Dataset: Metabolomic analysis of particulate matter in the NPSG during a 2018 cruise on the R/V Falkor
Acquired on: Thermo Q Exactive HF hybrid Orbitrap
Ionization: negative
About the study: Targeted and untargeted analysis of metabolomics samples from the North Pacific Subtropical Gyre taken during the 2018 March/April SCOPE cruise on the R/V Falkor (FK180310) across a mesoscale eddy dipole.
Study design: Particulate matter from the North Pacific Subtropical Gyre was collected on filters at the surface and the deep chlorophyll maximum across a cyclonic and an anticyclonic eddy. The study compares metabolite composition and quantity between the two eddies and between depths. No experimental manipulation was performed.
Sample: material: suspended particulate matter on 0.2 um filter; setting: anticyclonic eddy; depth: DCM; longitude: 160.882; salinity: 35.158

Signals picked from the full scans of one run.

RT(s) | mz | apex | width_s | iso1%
911 | 97.065 | 1.4e5 | 36 | -
912 | 72.008 | 1.0e5 | 8 | -
912 | 83.049 | 1.0e5 | 23 | -
912 | 217.108 | 9.3e4 | 10 | -
913 | 61.010 | 1.2e5 | 5 | -
914 | 60.975 | 1.9e5 | 19 | -
914 | 80.011 | 9.3e4 | 6 | -
917 | 103.039 | 1.7e5 | 55 | -
918 | 60.957 | 2.2e5 | 9 | -
919 | 61.027 | 2.7e5 | 13 | -
919 | 61.009 | 1.6e5 | 44 | -
919 | 111.044 | 1.0e5 | 4 | -
920 | 60.016 | 1.6e5 | 13 | -
920 | 112.998 | 1.5e5 | 15 | -
920 | 210.908 | 1.3e5 | 10 | -
921 | 243.124 | 1.0e5 | 21 | -
921 | 128.034 | 9.5e4 | 11 | -
922 | 60.947 | 3.0e5 | 92 | -
922 | 61.036 | 2.2e5 | 37 | -
922 | 60.979 | 1.2e5 | 17 | -
922 | 231.088 | 8.6e4 | 6 | -
922 | 149.994 | 1.1e5 | 45 | -
922 | 117.003 | 1.0e5 | 5 | -
923 | 252.921 | 1.2e5 | 13 | -
923 | 119.060 | 1.2e5 | 18 | -
923 | 280.984 | 1.0e5 | 9 | -
924 | 192.972 | 1.1e5 | 5 | -
925 | 61.001 | 5.4e5 | 6 | -
925 | 60.967 | 4.5e5 | 8 | -
925 | 60.974 | 1.7e5 | 9 | -
925 | 138.937 | 1.4e5 | 33 | -
925 | 111.044 | 9.9e4 | 5 | -
926 | 123.055 | 3.6e5 | 17 | -
926 | 93.008 | 3.5e5 | 13 | -
926 | 146.035 | 2.1e5 | 5 | -
926 | 69.008 | 1.8e5 | 22 | -
926 | 116.024 | 1.7e5 | 5 | -
926 | 191.056 | 1.6e5 | 8 | -
926 | 134.071 | 1.5e5 | 43 | -
926 | 88.003 | 1.3e5 | 12 | -
926 | 89.013 | 1.3e5 | 12 | -
926 | 149.962 | 1.2e5 | 10 | -
926 | 94.029 | 1.0e5 | 17 | -
926 | 135.030 | 9.8e4 | 5 | -
927 | 98.966 | 6.5e5 | 5 | -
927 | 121.028 | 2.7e5 | 26 | -
927 | 108.936 | 9.4e4 | 6 | -
928 | 60.869 | 5.1e5 | 9 | -
928 | 147.029 | 1.1e5 | 34 | -
928 | 219.087 | 1.0e5 | 5 | -
929 | 187.097 | 1.7e5 | 28 | -
930 | 219.175 | 2.6e5 | 13 | -
930 | 289.130 | 1.3e5 | 8 | -
931 | 227.335 | 1.7e5 | 15 | -
931 | 172.976 | 1.4e5 | 49 | -
931 | 83.049 | 1.2e5 | 8 | -
931 | 155.071 | 8.5e4 | 16 | -
932 | 67.029 | 1.5e5 | 16 | -
932 | 117.003 | 1.3e5 | 37 | -
932 | 60.974 | 1.9e5 | 47 | -
932 | 61.010 | 1.8e5 | 21 | -
932 | 138.019 | 1.3e5 | 21 | -
933 | 150.066 | 4.6e5 | 6 | -
933 | 133.051 | 4.5e5 | 8 | -
933 | 107.024 | 4.1e5 | 5 | -
933 | 66.009 | 4.1e5 | 15 | -
933 | 93.008 | 3.8e5 | 5 | -
933 | 110.035 | 3.3e5 | 6 | -
933 | 121.040 | 3.1e5 | 7 | -
933 | 96.056 | 2.0e5 | 30 | -
933 | 138.030 | 1.8e5 | 5 | -
933 | 127.050 | 1.7e5 | 4 | -
933 | 100.039 | 1.5e5 | 18 | -
933 | 113.035 | 1.4e5 | 26 | -
933 | 183.067 | 1.4e5 | 33 | -
933 | 115.003 | 1.2e5 | 43 | -
933 | 185.118 | 8.7e4 | 12 | -
934 | 65.997 | 4.2e5 | 16 | -
934 | 108.019 | 3.5e5 | 16 | -
934 | 125.035 | 2.9e5 | 22 | -
934 | 94.004 | 2.0e5 | 12 | -
934 | 166.061 | 1.6e5 | 23 | -
934 | 152.046 | 1.5e5 | 31 | -
934 | 104.024 | 1.1e5 | 14 | -
934 | 84.019 | 9.7e4 | 5 | -
934 | 128.034 | 9.3e4 | 10 | -
935 | 60.870 | 6.3e5 | 9 | -
935 | 134.960 | 1.1e5 | 36 | -
935 | 165.019 | 9.1e4 | 9 | -
936 | 150.959 | 1.4e5 | 32 | -
936 | 113.060 | 1.2e5 | 37 | -
936 | 210.908 | 1.0e5 | 14 | -
937 | 280.983 | 1.1e5 | 11 | -
938 | 158.007 | 1.2e5 | 22 | -
938 | 289.130 | 1.2e5 | 13 | -
939 | 185.154 | 1.3e5 | 40 | -
940 | 72.008 | 1.3e5 | 16 | -
940 | 80.011 | 1.2e5 | 41 | -
941 | 61.002 | 4.5e5 | 7 | -
941 | 155.071 | 9.8e4 | 7 | -
942 | 163.062 | 6.1e5 | 15 | -
942 | 171.067 | 5.3e5 | 19 | -
942 | 177.078 | 3.9e5 | 4 | -
942 | 187.062 | 3.1e5 | 6 | -
942 | 198.078 | 3.1e5 | 6 | -
942 | 61.027 | 2.2e5 | 18 | -
942 | 164.046 | 2.1e5 | 14 | -
942 | 190.073 | 1.8e5 | 12 | -
942 | 94.963 | 1.8e5 | 36 | -
942 | 228.089 | 1.8e5 | 8 | -
942 | 110.043 | 1.7e5 | 27 | -
942 | 135.055 | 1.6e5 | 22 | -
942 | 191.093 | 1.4e5 | 21 | -
942 | 213.089 | 1.4e5 | 7 | -
942 | 150.030 | 1.4e5 | 11 | -
942 | 178.061 | 1.4e5 | 16 | -
942 | 108.056 | 1.4e5 | 26 | -
943 | 130.040 | 7.1e5 | 13 | -
943 | 134.035 | 7.0e5 | 10 | -
943 | 157.051 | 6.8e5 | 5 | -
943 | 98.966 | 6.5e5 | 5 | -
943 | 90.009 | 4.4e5 | 5 | -
943 | 175.062 | 4.0e5 | 22 | -
943 | 186.078 | 3.8e5 | 12 | -
943 | 172.062 | 3.3e5 | 5 | -
943 | 119.024 | 3.2e5 | 9 | -
943 | 189.078 | 3.0e5 | 15 | -
943 | 133.040 | 2.9e5 | 4 | -
943 | 149.046 | 2.9e5 | 6 | -
943 | 146.071 | 2.6e5 | 14 | -
943 | 156.056 | 2.1e5 | 5 | -
943 | 202.073 | 2.0e5 | 16 | -
943 | 146.035 | 1.9e5 | 11 | -
943 | 89.013 | 1.8e5 | 7 | -
943 | 210.078 | 1.8e5 | 6 | -
943 | 184.062 | 1.7e5 | 34 | -
943 | 331.000 | 1.7e5 | 22 | -
943 | 68.995 | 1.6e5 | 30 | -
943 | 191.057 | 1.5e5 | 11 | -
943 | 169.051 | 1.4e5 | 13 | -
943 | 174.067 | 1.3e5 | 13 | -
943 | 60.975 | 1.3e5 | 9 | -
943 | 140.046 | 1.2e5 | 5 | -
943 | 196.063 | 9.1e4 | 11 | -
943 | 201.077 | 1.7e5 | 37 | -
943 | 72.992 | 1.6e5 | 38 | -
943 | 60.016 | 1.6e5 | 13 | -
944 | 217.108 | 1.0e5 | 5 | -
945 | 128.034 | 1.3e5 | 6 | -
946 | 60.870 | 6.0e5 | 11 | -
946 | 201.113 | 1.2e5 | 10 | -
946 | 83.993 | 9.7e4 | 16 | -
947 | 123.019 | 1.6e5 | 24 | -
947 | 112.039 | 1.1e5 | 15 | -
948 | 61.004 | 1.5e5 | 7 | -
948 | 134.894 | 1.1e5 | 23 | -
948 | 164.939 | 8.0e4 | 11 | -
949 | 61.027 | 2.4e5 | 24 | -
949 | 112.998 | 1.1e5 | 14 | -
950 | 97.040 | 2.5e5 | 15 | -
950 | 209.009 | 1.9e5 | 26 | -
950 | 140.046 | 1.6e5 | 7 | -
950 | 280.983 | 1.1e5 | 12 | -
950 | 120.019 | 1.1e5 | 12 | -
950 | 243.124 | 1.0e5 | 16 | -
950 | 108.936 | 9.8e4 | 32 | -
951 | 119.060 | 1.5e5 | 16 | -
952 | 61.115 | 6.2e5 | 16 | -
952 | 191.975 | 1.2e5 | 114 | -
953 | 98.966 | 6.5e5 | 14 | -
953 | 289.129 | 1.1e5 | 9 | -
954 | 60.957 | 2.9e5 | 20 | -
954 | 61.009 | 1.6e5 | 17 | -
954 | 185.154 | 9.5e4 | 20 | -
955 | 90.009 | 3.5e5 | 15 | -
955 | 133.059 | 1.8e5 | 18 | -
956 | 61.036 | 2.2e5 | 26 | -
956 | 174.078 | 1.2e5 | 9 | -
957 | 84.008 | 1.6e5 | 86 | -
957 | 149.962 | 1.1e5 | 32 | -
958 | 67.029 | 1.1e5 | 12 | -
959 | 117.928 | 1.3e5 | 32 | -
959 | 166.054 | 1.2e5 | 11 | -
959 | 115.003 | 1.2e5 | 58 | -
960 | 69.008 | 1.5e5 | 7 | -
960 | 152.046 | 1.2e5 | 7 | -
961 | 60.870 | 4.9e5 | 6 | -
961 | 94.029 | 1.2e5 | 17 | -
962 | 61.004 | 1.2e5 | 9 | -
963 | 202.073 | 2.3e5 | 8 | -
963 | 61.027 | 2.0e5 | 6 | -
963 | 183.067 | 1.3e5 | 18 | -
963 | 344.980 | 1.0e5 | 8 | -
963 | 128.034 | 9.0e4 | 9 | -
964 | 134.981 | 4.3e5 | 341 | -
964 | 61.017 | 3.9e5 | 20 | -
964 | 222.930 | 1.0e5 | 8 | -
964 | 162.067 | 3.9e5 | 7 | -
964 | 114.935 | 2.3e5 | 8 | -
964 | 61.010 | 1.4e5 | 11 | -
